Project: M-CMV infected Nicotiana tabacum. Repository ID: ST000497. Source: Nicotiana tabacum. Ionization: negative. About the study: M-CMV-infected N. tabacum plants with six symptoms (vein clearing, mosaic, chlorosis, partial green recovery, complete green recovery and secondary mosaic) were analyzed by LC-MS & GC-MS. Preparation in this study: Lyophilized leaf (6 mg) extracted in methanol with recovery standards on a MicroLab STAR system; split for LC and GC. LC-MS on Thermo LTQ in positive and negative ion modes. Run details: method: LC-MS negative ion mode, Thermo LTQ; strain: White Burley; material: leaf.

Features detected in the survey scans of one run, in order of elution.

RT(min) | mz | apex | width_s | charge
4.67 | 663.4 | 6.4e2 | 14 | -
4.67 | 664.4 | 5.9e2 | 5 | -
4.68 | 217.1 | 3.3e3 | 2 | 1
4.68 | 699.1 | 2.3e3 | 2 | 1
4.68 | 575.2 | 9.7e2 | 3 | 1
4.68 | 403.1 | 9.4e2 | 25 | -
4.68 | 569.2 | 7.9e2 | 7 | -
4.68 | 282.3 | 7.9e2 | 8 | -
4.68 | 477.1 | 7.0e2 | 2 | -
4.68 | 416.6 | 6.5e2 | 3 | -
4.68 | 352.8 | 5.8e2 | 6 | -
4.68 | 618.3 | 5.7e2 | 5 | -
4.68 | 566.7 | 5.5e2 | 3 | -
4.68 | 604.5 | 5.0e2 | 9 | -
4.69 | 239.1 | 1.6e3 | 4 | -
4.69 | 577.3 | 1.0e3 | 3 | -
4.69 | 551.2 | 6.2e2 | 7 | -
4.69 | 298.3 | 6.1e2 | 5 | -
4.69 | 258.3 | 5.6e2 | 4 | -
4.70 | 209.1 | 3.7e3 | 3 | -
4.70 | 508.1 | 2.0e3 | 2 | -
4.70 | 665.4 | 1.9e3 | 2 | 1
4.70 | 510.0 | 1.9e3 | 2 | -
4.70 | 378.3 | 7.8e2 | 2 | -
4.70 | 507.2 | 6.5e2 | 5 | -
4.70 | 489.2 | 5.5e2 | 12 | -
4.70 | 453.3 | 4.0e3 | 2 | 1
4.70 | 573.4 | 7.3e2 | 6 | 1
4.70 | 569.6 | 6.6e2 | 6 | -
4.70 | 652.6 | 5.5e2 | 5 | -
4.70 | 554.6 | 5.3e2 | 5 | -
4.70 | 603.5 | 5.1e2 | 14 | -
4.71 | 826.5 | 7.6e2 | 3 | -
4.71 | 334.4 | 7.3e2 | 7 | -
4.71 | 522.5 | 6.7e2 | 5 | -
4.71 | 645.2 | 5.8e2 | 9 | -
4.71 | 620.5 | 5.7e2 | 7 | -
4.71 | 692.7 | 5.2e2 | 7 | 1
4.71 | 690.4 | 5.1e2 | 10 | -
4.71 | 540.6 | 5.1e2 | 5 | -
